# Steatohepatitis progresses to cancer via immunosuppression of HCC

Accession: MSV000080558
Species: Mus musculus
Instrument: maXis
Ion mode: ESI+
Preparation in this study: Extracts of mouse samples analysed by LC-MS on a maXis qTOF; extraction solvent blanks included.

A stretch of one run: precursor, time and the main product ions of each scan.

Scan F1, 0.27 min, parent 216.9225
Mass: 80.9484 82.9412 90.9763 98.9208 134.9952 148.9376 149.9922 160.0329 177.0093 216.9247
height: 100 7 42 3 5 10 4 6 4 21

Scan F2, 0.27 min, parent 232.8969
Mass: 84.9600 96.9210 97.9729 106.9549 120.0026 149.9272 156.9260 159.0799 164.0269 214.0012
height: 7 100 7 7 10 6 6 8 25 6

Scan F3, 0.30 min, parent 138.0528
Mass: 84.0438 93.0441 95.0607 104.0486 107.0660 116.9890 121.0403 122.0417 134.9982 138.0533
height: 3 7 16 3 4 3 100 10 2 90

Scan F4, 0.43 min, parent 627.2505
Mass: 127.0383 138.0515 167.0376 168.0681 179.0323 186.0744 193.0973 256.0859 274.0898 536.6439
height: 15 15 20 18 14 21 13 15 100 14

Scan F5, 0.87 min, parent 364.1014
Mass: 85.0281 123.0548 136.0401 149.0208 170.0593 188.0645 260.0969 337.2092 339.1232 362.1847
height: 27 54 26 21 20 100 15 29 19 19

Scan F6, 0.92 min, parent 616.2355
Mass: 126.0559 138.0582 144.0697 186.0743 204.0873 251.1069 274.0955 292.1031 366.1387 454.1849
height: 46 34 41 26 92 56 26 26 100 35

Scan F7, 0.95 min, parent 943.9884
Mass: 141.0274 166.0827 186.0780 221.9647 282.0651 402.0260 547.7296 637.4595 857.9896 943.9956
height: 10 9 11 13 9 9 9 10 10 100

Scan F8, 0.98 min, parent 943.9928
Mass: 340.0740 358.1107 386.3336 442.1078 501.0634 569.2353 758.7368 849.2142 924.6014 943.9946
height: 7 7 11 7 8 8 7 9 8 100

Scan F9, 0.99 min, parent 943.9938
Mass: 138.0572 204.0838 210.0553 251.1026 391.2327 434.2287 442.0619 613.1457 821.3219 943.9908
height: 7 6 6 7 9 7 11 6 9 100

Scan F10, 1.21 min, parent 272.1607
Mass: 116.0710 120.0783 144.0408 155.0827 156.0707 160.0234 189.0741 253.1461 255.1124 272.1635
height: 21 13 14 46 19 12 14 17 14 100

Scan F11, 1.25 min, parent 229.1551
Mass: 84.0451 145.9556 154.9974 175.1045 182.9964 183.0203 212.0826 212.1750 215.0698 229.1557
height: 11 9 11 12 11 10 13 9 12 100

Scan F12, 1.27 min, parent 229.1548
Mass: 86.0951 91.0542 103.0408 140.1075 162.0149 168.1038 175.9169 183.1468 204.9673 229.1569
height: 11 9 10 8 9 8 9 9 11 100

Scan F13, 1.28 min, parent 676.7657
Mass: 121.0268 126.0522 167.0354 186.0766 217.1184 245.0814 256.0840 274.0890 292.1060 608.2827
height: 27 20 18 15 63 14 16 100 60 21

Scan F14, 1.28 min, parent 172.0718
Mass: 84.9536 128.0449 129.0506 130.9677 143.9966 148.1008 150.9703 159.1021 161.9952 172.0740
height: 8 43 8 6 22 8 10 9 8 100

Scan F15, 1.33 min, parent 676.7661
Mass: 121.0277 126.0552 167.0307 196.0611 197.0474 217.1198 274.0919 292.1007 608.2803 657.2289
height: 14 21 14 36 13 22 100 85 20 31

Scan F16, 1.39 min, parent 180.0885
Mass: 116.9834 152.9470 157.9745 159.8259 160.8846 162.0759 165.0678 175.9924 180.0875
height: 9 6 20 6 9 9 5 9 100

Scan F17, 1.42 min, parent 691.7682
Mass: 138.0606 197.0453 208.0583 256.0764 274.0949 292.1009 348.1109 435.2072 639.2801 689.2086
height: 17 18 14 16 100 36 17 45 16 16

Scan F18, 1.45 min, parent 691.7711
Mass: 126.0558 167.0322 196.0602 204.0882 274.0915 292.1030 435.2032 552.7431 638.2902 689.2076
height: 50 14 11 13 100 71 20 12 17 20

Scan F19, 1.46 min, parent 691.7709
Mass: 126.0548 167.0335 197.0448 204.0859 274.0922 275.1005 292.1010 293.1142 435.2034 639.2917
height: 11 26 17 39 100 19 65 16 34 11

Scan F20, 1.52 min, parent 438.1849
Mass: 126.0544 144.0678 167.0322 186.0770 204.0864 219.1323 233.1521 274.0920 366.1402 422.2202
height: 68 41 30 45 100 45 59 45 52 30

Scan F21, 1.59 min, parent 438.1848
Mass: 126.0554 167.0321 186.0776 204.0879 219.1343 233.1509 274.0921 292.1043 366.1390 422.2140
height: 42 29 34 89 44 25 100 47 31 48

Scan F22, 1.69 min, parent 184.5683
Mass: 87.0233 106.0661 114.0361 130.0638 132.0796 153.0536 158.0612 159.0584 160.0453 175.0844
height: 16 45 16 21 36 16 20 25 100 22

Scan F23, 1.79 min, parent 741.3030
Mass: 138.0555 168.0656 186.0771 196.0638 204.0868 274.0904 275.0986 292.1032 366.1387 534.2777
height: 33 21 15 17 51 100 15 76 34 22

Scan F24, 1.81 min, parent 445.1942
Mass: 126.0543 144.0660 186.0756 197.0455 204.0861 233.1486 274.0938 292.1030 366.1399 436.2233
height: 30 28 46 33 72 63 100 26 34 36

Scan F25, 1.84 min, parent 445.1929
Mass: 126.0549 167.0336 186.0771 197.0464 204.0867 233.1497 274.0920 292.1017 366.1408 436.2306
height: 36 25 41 25 56 63 100 30 35 37

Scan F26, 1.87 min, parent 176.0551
Mass: 75.0266 87.0251 132.0803 136.0572 146.0614 147.0282 153.0514 158.0609 160.0424 176.0546
height: 26 30 100 68 30 38 49 50 92 26

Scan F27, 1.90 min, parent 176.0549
Mass: 87.0262 114.0364 114.0631 130.0659 132.0808 136.0587 138.0561 153.0529 159.0629 160.0442
height: 30 31 30 26 100 48 28 72 41 73

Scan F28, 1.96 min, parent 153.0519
Mass: 87.0276 100.0227 107.0492 114.0374 115.0450 120.0817 133.0500 139.0556 145.0510 153.0522
height: 15 25 55 50 32 12 14 16 13 100

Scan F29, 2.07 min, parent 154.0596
Mass: 99.0459 115.0187 115.0711 117.0596 118.0650 130.0677 131.0549 133.0342 137.0644 147.0921
height: 22 28 32 26 76 23 47 25 29 100

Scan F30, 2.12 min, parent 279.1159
Mass: 86.0930 106.0662 115.0886 116.0709 120.0802 129.1009 156.0764 206.0975 255.0744 262.1131
height: 23 73 23 100 23 39 24 25 23 25
